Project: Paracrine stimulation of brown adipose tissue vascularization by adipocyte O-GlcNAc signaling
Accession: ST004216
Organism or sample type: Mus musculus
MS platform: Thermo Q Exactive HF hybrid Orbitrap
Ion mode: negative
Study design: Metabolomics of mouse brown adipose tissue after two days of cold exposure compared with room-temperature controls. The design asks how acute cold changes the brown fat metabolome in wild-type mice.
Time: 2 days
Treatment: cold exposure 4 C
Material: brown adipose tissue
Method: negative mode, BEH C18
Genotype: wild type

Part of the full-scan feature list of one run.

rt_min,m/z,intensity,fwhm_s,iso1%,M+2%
8.79,449.1733,1.6e4,4,-,-
8.79,564.1302,1.2e4,3,-,-
8.80,300.2000,2.9e4,2,-,-
8.80,384.9352,2.4e4,28,-,-
8.81,453.2256,2.3e4,3,-,-
8.81,452.2586,1.7e4,3,-,-
8.84,352.1740,2.2e5,3,16,-
8.84,403.1713,7.0e4,3,-,-
8.84,325.1550,5.4e4,3,-,-
8.84,540.2721,4.8e4,4,24,-
8.84,556.3258,3.8e4,3,34,-
8.84,303.1730,1.4e4,3,-,-
8.84,413.1555,1.3e4,7,-,-
8.85,350.1253,1.4e5,3,-,-
8.85,333.1352,1.2e5,3,-,-
8.85,345.1682,6.3e4,6,19,-
8.85,323.1064,2.7e4,3,-,-
8.85,401.1223,2.4e4,3,-,-
8.86,362.1584,1.4e5,6,17,-
8.86,339.2151,1.2e5,3,16,16
8.86,431.2024,1.2e5,4,24,-
8.86,73.8083,1.1e5,4,-,-
8.86,380.2053,1.0e5,3,21,-
8.86,339.2347,7.8e4,3,23,-
8.86,353.1863,5.3e4,3,-,-
8.86,294.8843,4.6e4,3,-,-
8.86,407.2026,4.1e4,3,-,-
8.86,307.2044,2.6e4,2,-,-
8.86,73.3044,2.4e4,3,-,-
8.86,74.0591,2.2e4,4,-,-
8.86,468.2725,2.0e4,3,-,-
8.86,310.1561,1.8e4,10,-,-
8.86,516.2720,1.8e4,3,-,-
8.86,338.2381,1.8e4,4,-,-
8.86,292.2281,1.6e4,5,-,-
8.86,567.1777,1.4e4,4,-,-
8.86,448.1923,1.3e4,4,-,-
8.87,331.2044,1.4e5,4,21,37
8.87,379.2100,1.2e5,4,16,18
8.87,347.1992,6.7e4,2,-,-
8.87,296.8060,5.0e4,2,66,-
8.87,615.3713,4.7e4,3,39,-
8.87,499.1893,4.2e4,5,-,-
8.87,447.1973,3.6e4,3,-,-
8.87,73.8089,3.2e4,4,-,-
8.87,396.2002,2.9e4,3,-,-
8.87,421.1738,2.9e4,4,-,-
8.87,369.1813,2.3e4,5,-,-
8.87,195.9533,2.1e4,89,-,-
8.87,613.4460,2.0e4,2,-,-
8.87,631.3665,1.7e4,2,-,-
8.87,349.1963,1.6e4,2,-,-
8.87,518.1045,1.4e4,4,-,-
8.87,597.3226,1.2e4,3,-,-
8.88,355.1115,1.7e5,4,17,32
8.88,74.2895,1.3e5,4,-,-
8.88,617.2963,1.1e5,3,33,-
8.88,183.0103,5.9e4,4,-,-
8.88,74.2902,3.8e4,4,-,-
8.88,255.1965,3.6e4,4,-,-
8.88,595.3131,3.3e4,3,-,-
8.88,683.3598,2.9e4,3,-,-
8.88,450.1178,2.4e4,4,-,-
8.88,183.0126,2.4e4,4,-,-
8.88,685.2849,2.3e4,3,-,-
8.88,74.5404,2.1e4,4,-,-
8.88,395.1523,1.9e4,3,-,-
8.88,381.1141,1.8e4,4,-,-
8.88,349.1665,1.4e4,4,-,-
8.88,409.1664,1.4e4,4,-,-
8.88,417.1022,1.3e4,4,-,-
8.88,753.2731,1.2e4,3,-,-
8.89,433.1276,2.3e5,4,19,4
8.89,501.1146,8.9e4,4,18,-
8.89,313.2383,4.2e4,3,25,-
8.89,87.0087,3.9e4,272,-,-
8.89,423.0987,3.8e4,4,-,-
8.89,527.3152,3.5e4,3,-,-
8.89,491.0856,3.1e4,5,-,-
8.89,473.1200,2.9e4,4,-,-
8.89,569.1027,2.6e4,7,-,-
8.89,624.4316,2.3e4,3,-,-
8.89,541.1066,2.0e4,4,-,-
8.89,510.2829,1.6e4,3,-,-
8.89,425.0956,1.4e4,4,-,-
8.89,417.1535,1.3e4,3,-,-
8.89,427.1107,1.2e4,6,-,-
8.89,449.1010,1.2e4,4,-,-
8.90,269.2120,3.1e5,3,16,-
8.90,340.2492,2.5e5,3,18,-
8.90,362.2467,2.3e5,3,20,30
8.90,372.2754,1.3e5,3,18,-
8.90,389.2656,2.3e4,3,-,-
8.90,314.9677,1.3e4,3,-,-
8.91,221.1545,1.4e5,2,-,-
8.92,319.1912,1.8e4,10,-,-
8.92,497.1667,1.7e4,10,-,-
8.92,284.2227,1.5e4,3,-,-
8.92,307.2276,1.5e4,5,-,-
8.93,337.2382,2.8e4,6,-,-
8.93,257.1312,2.2e4,3,-,-
8.94,311.1837,2.5e5,3,15,-
8.94,328.1740,1.3e5,3,-,-
8.94,379.1712,5.5e4,3,-,-
8.94,301.1549,3.1e4,3,-,-
8.94,447.1584,2.8e4,3,-,-
8.94,257.2120,1.5e4,7,-,-
8.94,335.2225,1.3e4,7,-,-
8.95,386.2718,1.3e5,3,24,-
8.95,376.2430,5.5e4,3,21,29
8.95,330.2204,4.8e4,3,-,-
8.95,385.2754,3.4e4,3,-,-
8.95,403.2620,2.8e4,3,-,-
8.95,340.2663,2.1e4,3,-,-
8.95,396.9328,1.5e4,13,-,-
8.95,375.2466,1.4e4,3,-,-
8.97,220.9655,7.5e4,14,-,-
8.97,331.2279,6.7e4,3,-,-
8.97,485.3268,4.7e4,3,29,-
8.97,316.9477,8.2e4,14,-,-
8.97,288.9528,8.0e4,14,-,-
8.97,447.1972,3.4e4,3,-,-
8.97,346.9115,1.8e4,14,-,-
8.97,240.9286,1.2e4,13,-,-
8.99,247.1702,3.0e5,4,13,-
8.99,248.9603,1.4e5,15,-,-
8.99,356.9403,4.5e4,14,-,-
8.99,260.9578,3.0e4,14,-,-
8.99,328.9454,2.9e4,14,-,-
8.99,515.1845,1.6e4,6,-,-
8.99,315.1576,1.4e4,3,-,-
8.99,235.1701,1.2e4,6,-,-
9.00,411.2152,7.3e4,3,-,-
9.00,503.3154,5.3e4,3,-,-
9.00,567.2579,4.9e4,3,-,-
9.00,157.0119,3.8e4,14,-,-
9.00,428.2052,3.7e4,3,-,-
9.00,661.2766,3.4e4,3,-,-
9.00,278.9239,2.9e4,14,-,-
9.00,306.9189,2.7e4,14,-,-
9.00,210.9367,1.7e4,14,-,-
9.00,333.9379,1.3e4,8,-,-
9.00,159.9865,1.2e4,13,-,-
9.01,285.2181,8.3e4,3,15,-
9.01,433.2181,4.1e4,7,21,-
9.01,382.2210,2.8e4,5,-,-
9.02,365.2308,1.1e5,7,20,-
9.02,339.2151,4.6e4,3,-,-
9.02,331.2044,3.1e4,3,-,-
9.02,407.2025,2.9e4,3,-,-
9.02,333.2202,2.7e4,6,-,-
9.02,74.3122,2.0e4,6,-,-
9.02,501.2052,1.7e4,3,-,-
9.02,501.3216,1.5e4,3,-,-
9.02,286.9437,1.2e4,3,-,-
9.03,510.2832,4.5e4,3,-,-
9.03,467.2348,2.6e4,3,-,-
9.03,291.1575,2.1e4,4,-,-
9.03,494.2531,2.1e4,3,-,-
9.03,277.1225,1.4e4,4,-,-
9.04,404.2053,2.1e5,2,23,-
9.04,455.2023,1.3e5,3,31,-
9.04,355.2044,1.3e5,2,20,30
9.04,291.1964,1.1e5,7,17,-
9.04,79.8083,8.3e4,3,-,-
9.04,377.1863,8.2e4,2,27,38
9.04,417.2280,6.2e4,2,-,-
9.04,523.1889,5.1e4,3,21,-
9.04,301.2171,4.7e4,3,-,-
9.04,363.2347,4.3e4,3,-,-
9.04,445.1737,2.6e4,2,-,-
9.04,79.8091,2.5e4,2,-,-
9.04,591.1770,2.1e4,2,-,-
9.04,513.1603,1.5e4,3,-,-
9.05,323.1684,9.4e4,12,-,-
9.05,330.2204,8.8e4,5,18,30
9.05,283.2277,7.0e4,3,19,-
9.05,285.2433,3.4e4,4,-,-
9.05,297.2533,1.2e4,3,-,-
9.06,358.2598,4.1e4,5,20,-
9.06,422.2310,3.7e4,2,-,-
9.06,361.1996,2.4e4,2,-,-
9.06,116.9209,2.1e4,29,-,-
9.06,311.1769,2.1e4,5,-,-
9.06,348.2310,1.7e4,7,-,-
9.07,115.9207,1.7e5,82,-,-
9.07,238.9316,3.4e4,14,-,-
9.08,130.9443,7.8e4,96,-,-
9.09,342.2648,7.9e4,4,-,-
9.09,332.2361,6.9e4,3,22,34
9.09,455.2411,2.6e4,3,-,-
9.09,424.9276,2.0e4,14,-,-
9.09,377.1614,2.0e4,3,-,-
9.09,593.2734,1.8e4,3,-,-
9.09,324.1716,1.8e4,13,-,-
9.09,394.1516,1.7e4,3,-,-
9.10,165.0409,7.6e4,3,-,-
9.10,685.2634,2.8e4,3,-,-
9.12,661.2767,1.8e5,3,25,-
9.12,313.2382,1.5e5,5,19,-
9.12,334.2056,7.5e4,3,-,-
9.12,683.2601,4.0e4,3,-,-
9.14,100.9336,2.5e5,70,-,-
9.14,199.1704,1.8e5,3,13,-
9.14,311.5423,6.4e4,3,-,-
9.14,305.2126,3.3e4,5,-,-
9.14,305.1888,3.2e4,5,-,-
9.14,144.9235,2.8e4,57,-,-
9.14,505.1015,2.7e4,6,-,-
9.14,463.1172,2.2e4,5,-,-
9.14,423.1819,2.0e4,5,-,-
9.14,269.2021,2.0e4,5,-,-
9.14,703.2873,1.8e4,3,-,-
9.14,380.1723,1.6e4,3,-,-
9.14,531.1041,1.4e4,5,-,-
9.14,341.1790,1.3e4,12,-,-
9.14,249.9967,1.2e4,23,-,-
9.15,77.7935,2.8e5,5,-,-
9.15,369.1271,2.4e5,5,18,30
9.15,317.2119,1.9e5,3,21,-
9.15,623.3459,1.6e5,3,32,-
9.15,515.1301,1.3e5,5,24,-
9.15,122.0248,1.2e5,4,-,-
9.15,310.7967,9.3e4,3,18,-
9.15,713.3158,8.3e4,3,41,-
9.15,77.7942,7.9e4,4,-,-
9.15,437.1144,5.6e4,5,17,36
9.15,78.0443,5.4e4,5,-,-
9.15,583.1183,4.6e4,5,-,-
9.15,505.2562,4.4e4,3,-,-
9.15,395.1299,4.0e4,4,-,-
9.15,781.3044,3.4e4,3,43,-
9.15,145.0507,3.2e4,127,-,-
9.15,603.3699,3.0e4,3,-,-
9.15,101.9338,2.9e4,86,-,-
9.15,464.1332,2.8e4,5,-,-
9.15,363.1821,2.5e4,4,-,-
9.15,431.1176,2.0e4,5,-,-
9.15,441.1263,2.0e4,4,-,-
9.15,162.8392,2.0e4,3,-,-
9.15,160.8422,2.0e4,3,-,-
9.15,78.0450,1.7e4,4,-,-
9.15,312.1584,1.7e4,3,-,-
9.15,269.2201,1.6e4,5,-,-
9.15,94.7906,1.5e4,3,-,-
9.15,98.9392,1.5e4,47,-,-
9.15,509.1132,1.3e4,3,-,-
9.15,78.2924,1.2e4,3,-,-
9.15,197.0260,1.2e4,5,-,-
9.16,285.2434,1.6e5,3,21,-
9.16,183.0102,1.4e5,4,9,-
9.16,345.2434,1.1e5,4,20,-
9.16,309.6572,2.1e4,3,-,-
9.16,333.2204,1.9e4,3,-,-
9.16,397.2959,1.5e4,5,-,-
9.16,651.1070,1.4e4,7,-,-
9.16,532.1202,1.3e4,7,-,-
9.17,381.1131,1.6e5,3,29,-
9.17,330.2207,3.8e4,3,-,-
9.17,569.2735,3.2e4,3,-,-
9.17,487.1355,2.9e4,6,-,-
9.17,384.2211,2.3e4,3,-,-
9.17,340.2494,1.9e4,4,-,-
9.17,555.1239,1.9e4,6,-,-
9.17,431.1698,1.6e4,6,-,-
9.17,339.2538,1.4e4,3,-,-
9.17,393.2491,1.3e4,2,-,-
9.17,327.2535,1.3e4,7,-,-
9.17,543.2560,1.2e4,5,-,-
9.18,237.1858,7.5e4,3,-,-
9.18,389.2308,2.9e4,3,-,-
9.18,365.2696,2.7e4,7,-,-
9.18,284.2230,2.2e4,3,-,-
9.18,361.1328,1.3e4,3,-,-
9.19,354.1897,2.0e5,3,16,-
9.19,685.2629,9.6e4,3,35,-
9.19,753.2516,4.0e4,3,-,-
9.19,327.1706,3.7e4,5,-,-
9.19,473.1739,2.0e4,5,-,-
9.19,341.2136,2.0e4,7,-,-
9.19,327.1637,1.5e4,5,-,-
9.19,391.2521,1.3e4,18,-,-
9.20,337.1995,2.7e5,3,17,-
9.20,353.2003,2.5e5,3,16,12
9.20,529.3307,8.8e4,3,24,-
9.20,593.2730,7.2e4,4,35,-
9.20,405.1869,5.0e4,3,-,-
9.20,584.3571,2.9e4,3,-,-
9.20,277.1225,1.8e4,3,-,-
9.22,455.2413,1.6e5,3,-,-
9.22,542.2514,2.7e4,3,-,-
9.23,481.2568,2.4e5,3,23,-
9.23,319.2277,1.4e5,3,23,-
9.23,496.3039,5.4e4,3,-,-
9.23,174.0020,4.7e4,11,-,-
9.23,560.3002,4.0e4,3,-,-
9.23,692.2841,1.9e4,3,-,-
9.23,232.9866,1.2e4,9,-,-
9.25,529.2564,6.5e4,3,28,-
9.25,220.9654,6.2e4,9,-,-
9.25,402.2319,6.1e4,3,-,-
9.25,472.2467,4.3e4,3,-,-
9.25,413.2477,2.3e4,3,-,-
9.25,424.9276,1.6e4,9,-,-
9.26,360.2213,2.0e5,3,17,-
9.26,505.2566,2.0e5,4,25,-
9.26,129.9758,1.3e5,11,-,-
9.26,339.2152,5.3e4,3,-,-
9.26,317.1731,2.6e4,3,-,-
9.26,393.2679,2.3e4,4,-,-
9.26,278.9239,2.0e4,9,-,-
9.26,328.9455,2.0e4,8,-,-
9.26,260.9578,1.9e4,9,-,-
9.26,170.9444,1.5e4,8,-,-
9.26,334.1634,1.4e4,4,-,-
9.26,210.9367,1.3e4,7,-,-
9.26,346.9116,1.3e4,7,-,-
9.26,396.9328,1.2e4,7,-,-
9.26,435.2339,1.2e4,5,-,-
9.27,397.2265,1.9e5,3,19,-
9.27,257.2120,7.3e4,3,-,-
9.27,536.2983,6.3e4,3,27,-
9.27,288.9528,6.1e4,9,-,-
9.27,593.1602,3.9e4,3,41,-
9.27,238.9316,2.6e4,10,-,-
9.27,384.9353,2.3e4,9,-,-
9.27,92.9280,2.2e4,9,-,-
9.27,273.1858,2.1e4,6,-,-
9.27,898.5812,1.3e4,12,48,-
9.27,315.2538,1.2e4,4,-,-
9.28,489.2136,3.9e4,3,-,-
9.28,305.2121,3.8e4,4,-,-
9.28,660.3167,3.7e4,3,-,-
9.28,356.9404,3.5e4,9,-,-
9.28,220.1467,3.3e4,3,-,-
9.28,766.3009,2.8e4,3,-,-
9.28,471.3475,2.3e4,3,-,-
9.28,306.9191,2.0e4,9,-,-
9.29,569.2735,1.8e5,3,31,-
9.29,122.0248,1.1e5,14,-,-
9.29,448.2468,4.0e4,3,-,-
9.30,157.0119,3.8e4,11,-,-
9.30,408.2755,2.0e4,4,-,-
9.30,718.2995,1.9e4,3,-,-
9.30,896.5661,1.7e4,16,47,-
9.30,870.5512,1.5e4,14,-,-
9.30,597.1342,1.2e4,3,-,-
9.31,441.2525,1.1e5,3,23,-
9.31,323.2592,6.6e4,4,25,-
9.31,580.2868,5.3e4,3,-,-
9.31,454.2360,4.6e4,3,-,-
9.31,494.2517,2.3e4,3,-,-
9.32,317.1733,3.0e4,3,-,-
9.32,133.9918,1.8e4,47,-,-
9.32,484.3276,1.7e4,5,-,-
9.34,424.2467,7.4e4,3,-,-
9.34,337.1842,7.2e4,13,22,-
9.34,485.2784,4.2e4,3,-,-
9.34,365.2696,4.0e4,4,-,-
9.34,549.2437,3.4e4,3,-,-
9.34,310.2388,2.4e4,4,-,-
9.34,325.1115,1.6e4,3,-,-
9.34,361.1327,1.3e4,3,-,-
9.35,687.2787,2.5e5,3,32,-
9.35,269.2120,2.3e5,4,16,-
9.35,311.2590,2.2e5,3,20,-
9.35,586.3152,2.0e5,3,33,-
9.35,321.2434,1.3e5,5,22,-
9.35,555.3478,1.2e5,3,29,-
9.35,154.8245,1.0e5,3,-,-
9.35,643.2899,8.8e4,3,34,-
9.35,755.2673,7.3e4,3,-,-
9.35,152.9958,4.8e4,3,-,-
9.35,407.2916,2.9e4,2,-,-
9.35,241.0118,2.7e4,2,-,-
9.35,333.2199,2.6e4,3,-,-
9.36,331.2044,2.4e5,3,18,28
9.36,73.8083,2.0e5,2,-,-
9.36,380.2053,1.7e5,2,22,-
9.36,562.3154,1.3e5,4,30,-
9.36,431.2024,1.2e5,2,-,-
9.36,73.8089,6.1e4,2,-,-
9.36,353.1864,4.9e4,2,-,-
9.36,294.8851,4.9e4,3,-,-
9.36,663.2776,4.6e4,2,-,-
9.36,74.0591,4.1e4,2,-,-
9.36,357.1894,3.9e4,3,-,-
9.36,499.1895,3.0e4,2,-,-
9.36,157.0507,1.2e4,85,-,-
9.37,766.3008,1.9e5,3,40,10
9.37,544.2670,1.8e5,3,25,-
9.37,301.1659,1.7e5,3,-,-
9.37,183.0096,7.3e4,2,-,-
9.37,337.1425,6.7e4,3,-,-
9.37,612.3172,5.5e4,2,-,-
9.37,697.3494,4.6e4,4,51,-
9.37,382.6450,3.7e4,4,-,-
9.37,683.3345,2.8e4,2,-,-
9.37,339.1392,2.6e4,2,-,-
9.37,788.2818,2.4e4,3,-,-
